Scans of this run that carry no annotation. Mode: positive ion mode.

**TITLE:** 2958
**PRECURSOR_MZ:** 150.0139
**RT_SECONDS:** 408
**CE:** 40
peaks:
68.9522 : 6
71.9293 : 7
78.9973 : 3
89.9402 : 6
97.0077 : 21
99.0034 : 48
100.0243 : 5
105.0032 : 5
107.9508 : 3
118.0348 : 5
122.0195 : 100
125.9609 : 6
128.0194 : 6
146.0307 : 3
150.0143 : 58
END

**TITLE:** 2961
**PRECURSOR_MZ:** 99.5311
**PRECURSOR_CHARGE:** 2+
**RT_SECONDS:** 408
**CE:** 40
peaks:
56.9651 : 100
58.5049 : 10
67.5100 : 47
72.9370 : 10
76.5151 : 64
77.0127 : 11
79.0179 : 28
85.5205 : 18
86.0179 : 4
87.0040 : 32
88.0232 : 31
96.0095 : 7
97.0099 : 4
97.0285 : 3
108.9584 : 3
113.9637 : 23
115.9642 : 5
131.9742 : 15
END

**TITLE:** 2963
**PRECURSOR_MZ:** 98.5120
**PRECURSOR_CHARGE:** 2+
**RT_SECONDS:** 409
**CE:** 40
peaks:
56.9652 : 68
58.5048 : 5
67.5100 : 26
72.9370 : 13
76.5151 : 29
77.9989 : 5
79.0177 : 17
85.5203 : 11
87.0041 : 100
88.0230 : 16
90.9476 : 10
96.0095 : 26
97.0096 : 5
108.9581 : 9
113.9635 : 44
131.9740 : 34
END

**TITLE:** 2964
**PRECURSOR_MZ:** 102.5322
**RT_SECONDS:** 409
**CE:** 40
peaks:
56.9651 : 100
79.0179 : 22
88.0232 : 32
97.0285 : 4
END

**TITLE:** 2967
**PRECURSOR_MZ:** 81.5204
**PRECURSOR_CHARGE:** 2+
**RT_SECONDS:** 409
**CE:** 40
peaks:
56.9651 : 100
58.5048 : 5
59.5213 : 5
67.5100 : 44
71.0291 : 7
76.5151 : 61
85.5205 : 11
END

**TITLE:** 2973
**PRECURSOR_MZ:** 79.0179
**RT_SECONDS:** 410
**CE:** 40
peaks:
56.9651 : 100
58.5049 : 4
67.5101 : 33
76.5151 : 48
END

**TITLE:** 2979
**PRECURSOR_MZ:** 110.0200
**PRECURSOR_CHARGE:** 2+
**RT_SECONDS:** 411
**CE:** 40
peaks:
56.9651 : 6
72.9372 : 6
76.5151 : 5
77.9985 : 4
79.0178 : 3
85.5206 : 3
87.0040 : 100
87.5056 : 6
88.0039 : 4
88.0231 : 5
90.9477 : 3
96.0094 : 28
97.0094 : 5
113.9634 : 30
131.9740 : 23
END

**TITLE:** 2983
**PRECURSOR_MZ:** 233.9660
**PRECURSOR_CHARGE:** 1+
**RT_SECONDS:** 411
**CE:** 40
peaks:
57.9917 : 52
58.0654 : 62
84.9597 : 100
110.0727 : 46
162.8988 : 52
END

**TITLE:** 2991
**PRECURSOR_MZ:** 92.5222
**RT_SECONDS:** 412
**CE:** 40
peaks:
52.9292 : 3
56.9651 : 15
58.9610 : 19
60.9580 : 100
81.0141 : 8
88.8787 : 4
90.0196 : 7
END

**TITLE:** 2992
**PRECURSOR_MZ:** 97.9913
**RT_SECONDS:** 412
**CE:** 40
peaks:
56.0498 : 5
56.9651 : 18
72.9371 : 17
77.9989 : 5
86.0065 : 6
87.0040 : 100
90.9476 : 12
96.0094 : 27
END

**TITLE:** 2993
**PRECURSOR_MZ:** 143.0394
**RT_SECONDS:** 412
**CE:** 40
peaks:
56.9651 : 20
78.9970 : 4
79.0179 : 21
84.9597 : 100
88.0231 : 24
97.0076 : 23
102.9704 : 25
120.0234 : 32
120.9806 : 13
END

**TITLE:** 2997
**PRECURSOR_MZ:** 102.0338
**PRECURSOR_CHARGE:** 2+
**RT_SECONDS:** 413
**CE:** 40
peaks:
56.9651 : 100
58.5048 : 8
67.5100 : 44
70.0126 : 3
76.5152 : 52
79.0179 : 25
85.5206 : 9
88.0233 : 39
97.0284 : 3
END

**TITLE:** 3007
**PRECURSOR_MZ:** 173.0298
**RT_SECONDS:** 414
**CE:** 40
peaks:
71.9295 : 15
72.9370 : 10
89.9398 : 5
90.9032 : 38
97.0077 : 14
99.0034 : 42
107.9508 : 13
122.0191 : 100
125.9612 : 24
130.9665 : 6
132.0030 : 4
148.9770 : 34
149.9400 : 22
150.0144 : 71
END

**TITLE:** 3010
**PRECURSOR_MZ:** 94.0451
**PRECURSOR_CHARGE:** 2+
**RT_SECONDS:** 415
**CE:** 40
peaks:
50.5162 : 3
59.5213 : 18
68.5265 : 13
71.0291 : 100
71.5297 : 14
72.0280 : 6
80.0344 : 41
80.5350 : 6
81.0330 : 3
82.5370 : 4
100.0243 : 3
118.0350 : 3
END

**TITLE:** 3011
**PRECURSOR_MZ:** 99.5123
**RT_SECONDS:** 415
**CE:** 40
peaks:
56.9651 : 100
72.9370 : 9
77.0129 : 3
79.0177 : 19
87.0039 : 25
88.0230 : 23
90.9477 : 4
96.0091 : 9
97.0095 : 8
END

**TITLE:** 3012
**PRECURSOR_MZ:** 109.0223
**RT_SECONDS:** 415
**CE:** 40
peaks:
72.9371 : 6
77.9987 : 5
86.0065 : 13
87.0040 : 100
90.9477 : 4
96.0094 : 27
END

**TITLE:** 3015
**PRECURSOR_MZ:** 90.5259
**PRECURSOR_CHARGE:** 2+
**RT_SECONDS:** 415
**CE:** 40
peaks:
56.9651 : 100
58.5049 : 10
67.5101 : 40
76.5151 : 49
79.0177 : 10
85.5204 : 9
88.0231 : 11
END

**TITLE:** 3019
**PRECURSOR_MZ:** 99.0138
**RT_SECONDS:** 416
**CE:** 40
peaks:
56.9651 : 100
60.0448 : 3
72.9370 : 13
79.0177 : 18
87.0041 : 57
88.0232 : 30
96.0094 : 19
97.0096 : 5
END

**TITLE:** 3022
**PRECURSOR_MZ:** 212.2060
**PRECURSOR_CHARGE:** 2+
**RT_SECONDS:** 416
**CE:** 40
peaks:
58.0654 : 100
60.5564 : 3
80.0496 : 3
84.9594 : 11
88.9525 : 6
123.1165 : 6
133.0708 : 3
140.1433 : 18
284.2691 : 15
310.2823 : 3
313.1647 : 3
END

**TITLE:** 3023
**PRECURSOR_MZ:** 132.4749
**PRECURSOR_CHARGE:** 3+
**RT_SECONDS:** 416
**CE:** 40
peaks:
56.9651 : 52
58.0655 : 21
72.9371 : 57
76.5151 : 55
77.0127 : 35
85.5204 : 40
86.0179 : 39
86.0965 : 50
88.0042 : 48
88.0233 : 36
89.0022 : 45
90.9477 : 43
97.0096 : 89
97.0283 : 30
98.0072 : 100
99.0036 : 27
99.5122 : 24
122.0193 : 41
END

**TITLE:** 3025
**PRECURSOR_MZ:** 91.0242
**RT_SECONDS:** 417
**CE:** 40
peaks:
56.9651 : 100
79.0179 : 5
88.0232 : 12
END

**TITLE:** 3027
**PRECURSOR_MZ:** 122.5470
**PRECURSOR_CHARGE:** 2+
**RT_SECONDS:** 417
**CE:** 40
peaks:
56.9650 : 86
58.5047 : 9
67.5100 : 37
70.0126 : 7
76.5151 : 44
79.0179 : 78
85.5206 : 6
88.0231 : 100
88.5251 : 4
97.0285 : 9
99.5309 : 3
END

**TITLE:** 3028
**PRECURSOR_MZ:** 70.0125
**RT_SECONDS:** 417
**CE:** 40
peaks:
56.9651 : 100
END

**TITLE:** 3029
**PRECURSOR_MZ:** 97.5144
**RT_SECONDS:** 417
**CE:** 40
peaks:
56.0498 : 24
56.9651 : 46
72.9372 : 15
86.0062 : 12
87.0041 : 100
90.9476 : 9
96.0092 : 24
END

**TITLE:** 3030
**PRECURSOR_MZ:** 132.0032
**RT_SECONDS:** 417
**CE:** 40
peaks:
56.9650 : 52
72.9371 : 42
77.0127 : 30
86.0180 : 27
86.0966 : 26
88.0042 : 67
88.0230 : 34
89.0018 : 43
90.9477 : 29
97.0097 : 100
98.0071 : 54
99.0035 : 23
106.0149 : 10
115.9638 : 20
122.0187 : 43
END

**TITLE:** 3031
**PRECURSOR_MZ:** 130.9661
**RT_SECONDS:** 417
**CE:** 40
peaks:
87.0040 : 72
103.0543 : 100
END

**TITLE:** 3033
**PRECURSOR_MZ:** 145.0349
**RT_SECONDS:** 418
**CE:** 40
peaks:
56.9651 : 5
62.9294 : 3
78.9970 : 6
84.9597 : 31
97.0076 : 28
99.0032 : 4
102.9704 : 8
120.9805 : 4
121.9658 : 4
122.0191 : 100
END

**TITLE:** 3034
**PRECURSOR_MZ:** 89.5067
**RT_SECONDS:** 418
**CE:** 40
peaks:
56.9651 : 100
74.9754 : 3
79.0179 : 9
87.0041 : 6
END

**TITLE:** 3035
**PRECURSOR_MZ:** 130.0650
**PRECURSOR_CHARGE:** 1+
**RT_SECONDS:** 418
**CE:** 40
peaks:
87.0041 : 1
103.0543 : 1
130.0651 : 100
END

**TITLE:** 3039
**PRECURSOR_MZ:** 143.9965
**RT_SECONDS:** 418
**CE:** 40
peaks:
56.9651 : 17
78.9970 : 4
79.0180 : 4
84.9597 : 100
88.0232 : 8
97.0077 : 21
102.9703 : 25
120.0234 : 12
120.9806 : 12
121.9660 : 4
122.0191 : 36
END

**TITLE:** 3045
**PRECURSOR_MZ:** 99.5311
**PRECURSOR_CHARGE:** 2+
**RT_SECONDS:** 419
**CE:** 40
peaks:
56.9651 : 100
58.5047 : 4
67.5100 : 39
72.9374 : 4
76.5151 : 63
77.0129 : 12
79.0180 : 20
85.5203 : 17
86.0183 : 6
87.0039 : 41
88.0232 : 35
89.0018 : 4
96.0096 : 4
97.0096 : 4
108.9590 : 3
113.9637 : 23
131.9740 : 17
171.8402 : 3
END

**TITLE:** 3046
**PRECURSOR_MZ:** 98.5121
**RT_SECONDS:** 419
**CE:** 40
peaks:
56.9651 : 74
72.9370 : 17
77.9989 : 7
79.0178 : 15
87.0040 : 100
88.0232 : 12
90.9477 : 9
96.0094 : 29
END

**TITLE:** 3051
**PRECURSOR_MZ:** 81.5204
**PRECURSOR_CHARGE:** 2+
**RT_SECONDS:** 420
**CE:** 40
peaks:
56.9651 : 100
58.5047 : 3
59.5213 : 6
67.5100 : 42
68.5265 : 4
71.0293 : 6
76.5151 : 46
85.5206 : 8
END

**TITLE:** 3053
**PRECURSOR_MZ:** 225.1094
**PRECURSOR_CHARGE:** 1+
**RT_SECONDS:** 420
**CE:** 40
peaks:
72.9370 : 44
84.9596 : 100
113.9635 : 55
116.9721 : 49
117.9797 : 43
131.9741 : 83
159.9697 : 52
174.9850 : 58
225.1084 : 73
END

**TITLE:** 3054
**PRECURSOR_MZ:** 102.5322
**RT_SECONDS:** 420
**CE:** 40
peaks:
56.9651 : 100
79.0179 : 22
88.0232 : 35
97.0286 : 4
END

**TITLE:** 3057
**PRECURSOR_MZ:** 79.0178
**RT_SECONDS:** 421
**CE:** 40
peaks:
56.9651 : 100
58.5049 : 5
67.5100 : 36
76.5151 : 46
END

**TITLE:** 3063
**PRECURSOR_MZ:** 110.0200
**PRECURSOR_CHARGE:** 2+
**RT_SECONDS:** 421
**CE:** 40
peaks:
56.9651 : 6
72.9370 : 5
76.5151 : 5
77.9986 : 4
86.0065 : 3
87.0040 : 100
87.5055 : 7
88.0232 : 5
90.9478 : 3
96.0094 : 26
97.0094 : 3
98.5118 : 3
113.9634 : 28
131.9740 : 20
END

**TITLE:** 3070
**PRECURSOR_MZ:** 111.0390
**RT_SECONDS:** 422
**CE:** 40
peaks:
56.9651 : 52
60.0448 : 3
72.9370 : 9
77.0127 : 8
79.0177 : 24
86.0180 : 9
87.0040 : 100
88.0042 : 14
88.0230 : 31
90.9478 : 4
96.0095 : 24
97.0096 : 24
98.0073 : 3
END

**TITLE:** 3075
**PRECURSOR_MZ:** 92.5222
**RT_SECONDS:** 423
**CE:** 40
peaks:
56.9650 : 16
58.9610 : 9
60.9580 : 100
76.0226 : 4
90.0195 : 7
END

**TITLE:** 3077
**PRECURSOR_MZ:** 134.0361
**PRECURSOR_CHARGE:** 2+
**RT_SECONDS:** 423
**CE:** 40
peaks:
51.0439 : 8
55.0546 : 44
56.9651 : 100
60.1767 : 8
73.0648 : 11
74.0237 : 43
76.5153 : 13
84.2816 : 10
88.0393 : 21
97.2234 : 8
97.9913 : 10
99.0060 : 16
106.0280 : 10
116.0017 : 15
END

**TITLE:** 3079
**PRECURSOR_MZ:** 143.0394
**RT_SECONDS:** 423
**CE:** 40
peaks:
56.9651 : 25
78.9970 : 4
79.0179 : 15
84.9597 : 100
88.0231 : 28
97.0078 : 25
102.9703 : 25
120.0234 : 31
120.9808 : 11
END

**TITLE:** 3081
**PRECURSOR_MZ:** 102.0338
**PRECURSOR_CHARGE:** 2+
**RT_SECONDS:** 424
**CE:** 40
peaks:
56.9651 : 100
58.5048 : 9
67.5100 : 41
76.5152 : 48
79.0179 : 27
85.5204 : 7
88.0231 : 35
97.0282 : 4
END

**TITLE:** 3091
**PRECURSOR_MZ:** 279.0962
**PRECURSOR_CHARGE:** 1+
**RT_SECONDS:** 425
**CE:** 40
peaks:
57.3415 : 68
68.6531 : 76
73.1053 : 72
90.4239 : 100
100.6920 : 81
108.0463 : 79
132.8286 : 81
224.2962 : 78
240.6212 : 80
END

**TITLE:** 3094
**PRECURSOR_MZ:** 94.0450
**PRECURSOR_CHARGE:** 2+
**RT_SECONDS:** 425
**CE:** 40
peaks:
59.5213 : 21
60.0218 : 3
62.0240 : 3
68.5265 : 14
71.0291 : 100
71.5298 : 13
72.0279 : 9
80.0343 : 40
80.5349 : 6
81.0330 : 3
82.5372 : 3
100.0243 : 4
118.0347 : 4
END

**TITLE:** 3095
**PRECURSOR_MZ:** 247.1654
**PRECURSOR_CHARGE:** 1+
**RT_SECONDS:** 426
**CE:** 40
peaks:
51.0403 : 9
64.4072 : 9
84.4261 : 8
88.3404 : 10
124.0870 : 100
206.0688 : 10
END

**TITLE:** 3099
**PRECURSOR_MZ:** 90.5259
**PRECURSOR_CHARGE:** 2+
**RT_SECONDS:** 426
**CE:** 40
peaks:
56.9651 : 100
58.5049 : 7
67.5100 : 45
76.5151 : 50
79.0178 : 9
85.5203 : 8
88.0229 : 12
END

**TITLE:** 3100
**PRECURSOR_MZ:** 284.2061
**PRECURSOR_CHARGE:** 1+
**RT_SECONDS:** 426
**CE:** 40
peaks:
75.0383 : 81
82.5926 : 78
98.1574 : 82
131.9461 : 100
214.3429 : 84
228.9264 : 95
END

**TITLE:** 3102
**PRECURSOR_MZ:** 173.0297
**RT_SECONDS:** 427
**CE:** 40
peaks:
60.0447 : 4
71.9295 : 13
72.9370 : 7
74.0237 : 7
89.9399 : 8
90.9033 : 28
97.0077 : 10
99.0032 : 38
107.9504 : 10
122.0191 : 100
125.9609 : 21
130.9661 : 4
131.9295 : 4
132.0034 : 4
148.9767 : 34
149.9399 : 19
150.0143 : 69
END

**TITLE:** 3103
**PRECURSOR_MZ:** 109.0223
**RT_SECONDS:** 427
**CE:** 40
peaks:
72.9372 : 5
77.9988 : 5
86.0065 : 11
87.0040 : 100
90.9474 : 3
96.0095 : 21
END

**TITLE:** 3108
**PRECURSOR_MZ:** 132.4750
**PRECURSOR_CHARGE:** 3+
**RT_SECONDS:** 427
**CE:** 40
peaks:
56.9652 : 34
72.9371 : 41
76.5151 : 47
77.0127 : 51
85.5205 : 37
86.0180 : 34
86.0963 : 36
88.0041 : 64
88.0228 : 28
88.5208 : 19
89.0019 : 64
90.9477 : 21
97.0094 : 100
97.0285 : 21
97.5260 : 17
98.0071 : 68
106.0146 : 18
122.0191 : 36
END

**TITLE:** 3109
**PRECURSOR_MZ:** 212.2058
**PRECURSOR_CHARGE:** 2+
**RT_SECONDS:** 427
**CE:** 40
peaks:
58.0655 : 100
59.4097 : 7
81.0699 : 8
81.2954 : 8
84.0805 : 8
84.9600 : 39
88.9527 : 13
140.1432 : 14
168.1124 : 31
284.2688 : 13
END

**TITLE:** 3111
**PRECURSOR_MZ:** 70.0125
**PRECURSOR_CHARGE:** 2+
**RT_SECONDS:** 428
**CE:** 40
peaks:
54.0460 : 16
54.4546 : 17
54.7950 : 17
56.9651 : 100
67.5100 : 37
76.5151 : 34
END

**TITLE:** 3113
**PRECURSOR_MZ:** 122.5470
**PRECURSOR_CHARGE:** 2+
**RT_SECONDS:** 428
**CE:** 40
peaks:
56.9651 : 91
58.5048 : 10
67.5100 : 43
70.0126 : 9
76.5151 : 45
79.0179 : 93
79.5198 : 4
85.5204 : 4
88.0232 : 100
88.5251 : 4
90.5259 : 4
97.0286 : 7
END

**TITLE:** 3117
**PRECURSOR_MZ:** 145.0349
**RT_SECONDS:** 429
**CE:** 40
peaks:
56.9652 : 5
60.9867 : 3
62.9293 : 5
78.9971 : 6
84.9598 : 26
97.0077 : 31
99.0031 : 4
102.9703 : 7
120.9807 : 3
121.9660 : 7
122.0191 : 100
END

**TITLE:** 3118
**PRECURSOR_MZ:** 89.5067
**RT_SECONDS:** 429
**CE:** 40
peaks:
56.9650 : 100
79.0179 : 10
87.0040 : 7
END

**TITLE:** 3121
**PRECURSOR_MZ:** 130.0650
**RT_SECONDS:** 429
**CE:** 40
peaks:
71.9292 : 3
72.9372 : 5
77.9984 : 4
84.0443 : 3
86.0062 : 5
87.0041 : 100
96.0093 : 27
97.0076 : 10
113.9635 : 24
125.9609 : 4
130.0651 : 78
END

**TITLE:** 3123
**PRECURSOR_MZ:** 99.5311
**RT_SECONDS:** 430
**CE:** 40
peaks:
56.9651 : 100
61.9179 : 3
72.9370 : 4
79.0179 : 19
86.0179 : 4
87.0041 : 31
88.0040 : 4
88.0231 : 22
96.0092 : 6
97.0283 : 4
END

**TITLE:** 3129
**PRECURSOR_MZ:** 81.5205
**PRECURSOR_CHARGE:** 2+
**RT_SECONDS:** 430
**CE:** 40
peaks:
56.9651 : 100
58.5047 : 5
67.5100 : 41
71.0290 : 4
76.5151 : 56
85.5206 : 10
END

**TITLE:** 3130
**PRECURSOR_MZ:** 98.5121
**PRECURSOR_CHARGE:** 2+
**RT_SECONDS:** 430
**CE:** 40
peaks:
56.9652 : 65
67.5101 : 26
71.0492 : 6
72.9371 : 12
76.5151 : 31
77.9986 : 7
79.0179 : 17
85.5204 : 11
87.0041 : 100
88.0044 : 4
88.0230 : 16
90.9477 : 9
96.0095 : 23
97.0096 : 6
108.9581 : 8
113.9635 : 49
131.9739 : 36
END

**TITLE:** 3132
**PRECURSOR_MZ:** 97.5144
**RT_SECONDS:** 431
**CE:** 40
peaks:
56.0498 : 28
56.9651 : 35
57.0449 : 4
70.0652 : 3
72.9372 : 11
74.9975 : 3
86.0065 : 8
87.0040 : 100
90.9476 : 11
95.0114 : 4
96.0094 : 19
END

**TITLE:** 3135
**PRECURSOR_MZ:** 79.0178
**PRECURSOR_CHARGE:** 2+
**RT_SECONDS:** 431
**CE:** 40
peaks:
56.9651 : 100
58.5048 : 6
67.5101 : 37
76.5151 : 44
85.5203 : 7
END

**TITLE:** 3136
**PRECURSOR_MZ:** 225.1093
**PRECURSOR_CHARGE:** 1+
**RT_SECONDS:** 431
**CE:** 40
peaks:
55.0534 : 23
70.0654 : 30
84.9595 : 100
113.9634 : 37
116.9721 : 23
117.9794 : 29
131.9741 : 38
132.9579 : 21
159.9700 : 30
162.0072 : 24
164.9532 : 21
225.1095 : 28
END

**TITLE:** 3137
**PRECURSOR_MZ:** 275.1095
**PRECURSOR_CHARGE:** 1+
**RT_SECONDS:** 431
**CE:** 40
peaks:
66.0749 : 13
84.9598 : 18
87.9410 : 12
147.1478 : 13
176.9385 : 14
240.7387 : 12
275.1089 : 100
END

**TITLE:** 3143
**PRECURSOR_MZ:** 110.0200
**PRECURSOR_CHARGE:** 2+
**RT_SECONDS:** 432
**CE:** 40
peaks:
56.9651 : 6
72.9370 : 5
76.5150 : 4
77.9986 : 4
79.0177 : 3
87.0040 : 100
87.5058 : 6
88.0231 : 4
90.9477 : 4
96.0095 : 22
97.0095 : 4
113.9634 : 29
131.9739 : 21
END

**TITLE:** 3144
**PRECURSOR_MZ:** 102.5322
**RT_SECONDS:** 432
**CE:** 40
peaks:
56.9651 : 100
79.0179 : 25
88.0231 : 34
97.0283 : 4
END

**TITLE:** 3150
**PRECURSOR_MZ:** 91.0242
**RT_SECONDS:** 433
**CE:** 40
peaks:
56.9651 : 100
79.0177 : 4
88.0231 : 10
END

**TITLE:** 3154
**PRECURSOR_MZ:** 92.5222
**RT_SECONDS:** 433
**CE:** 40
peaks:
56.9652 : 10
58.9612 : 20
60.9580 : 100
75.9629 : 5
88.0399 : 5
90.0196 : 9
END

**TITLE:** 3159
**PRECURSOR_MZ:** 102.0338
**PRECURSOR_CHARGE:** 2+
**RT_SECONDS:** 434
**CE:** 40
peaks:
56.9651 : 100
58.5049 : 10
60.0448 : 4
67.5100 : 38
70.0126 : 3
76.5152 : 54
79.0179 : 26
85.5204 : 9
88.0231 : 39
97.0283 : 4
END

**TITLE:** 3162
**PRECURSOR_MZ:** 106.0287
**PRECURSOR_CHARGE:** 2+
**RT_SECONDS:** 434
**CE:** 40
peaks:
64.9548 : 100
71.5049 : 34
80.5102 : 43
92.2649 : 29
93.7444 : 24
125.8170 : 34
127.2207 : 24
129.7037 : 26
133.1612 : 29
187.7896 : 26
END

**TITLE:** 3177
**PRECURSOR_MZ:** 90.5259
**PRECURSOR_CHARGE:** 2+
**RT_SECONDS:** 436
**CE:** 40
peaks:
56.9651 : 100
58.5048 : 6
67.5100 : 44
76.5151 : 50
79.0178 : 8
85.5203 : 7
88.0231 : 11
END

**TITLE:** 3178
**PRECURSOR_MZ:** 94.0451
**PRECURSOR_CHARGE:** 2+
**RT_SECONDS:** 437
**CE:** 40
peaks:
50.5161 : 3
59.5213 : 20
62.0238 : 4
68.5265 : 14
71.0291 : 100
71.5297 : 13
72.0280 : 8
80.0343 : 44
80.5350 : 5
81.0329 : 4
82.5372 : 5
100.0242 : 5
118.0347 : 3
END

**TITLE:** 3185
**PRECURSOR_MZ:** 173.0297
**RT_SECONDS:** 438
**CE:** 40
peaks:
71.9295 : 18
72.9370 : 8
89.9398 : 12
90.9033 : 31
97.0077 : 12
99.0032 : 43
107.9504 : 13
122.0191 : 100
125.9608 : 18
130.9662 : 9
148.9768 : 45
149.9406 : 21
150.0142 : 65
END

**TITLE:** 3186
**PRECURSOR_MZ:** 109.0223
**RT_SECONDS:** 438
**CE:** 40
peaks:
72.9372 : 5
77.9986 : 5
86.0065 : 10
87.0040 : 100
90.9475 : 3
96.0092 : 27
END

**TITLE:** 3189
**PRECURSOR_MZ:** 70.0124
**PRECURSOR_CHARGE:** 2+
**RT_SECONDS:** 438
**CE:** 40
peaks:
56.9651 : 100
60.8586 : 20
67.5100 : 35
75.4476 : 21
76.5154 : 38
116.4378 : 24
128.1168 : 22
END

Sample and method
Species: Canis lupus familiaris
MS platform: Thermo Q Exactive Orbitrap
Material: serum
Run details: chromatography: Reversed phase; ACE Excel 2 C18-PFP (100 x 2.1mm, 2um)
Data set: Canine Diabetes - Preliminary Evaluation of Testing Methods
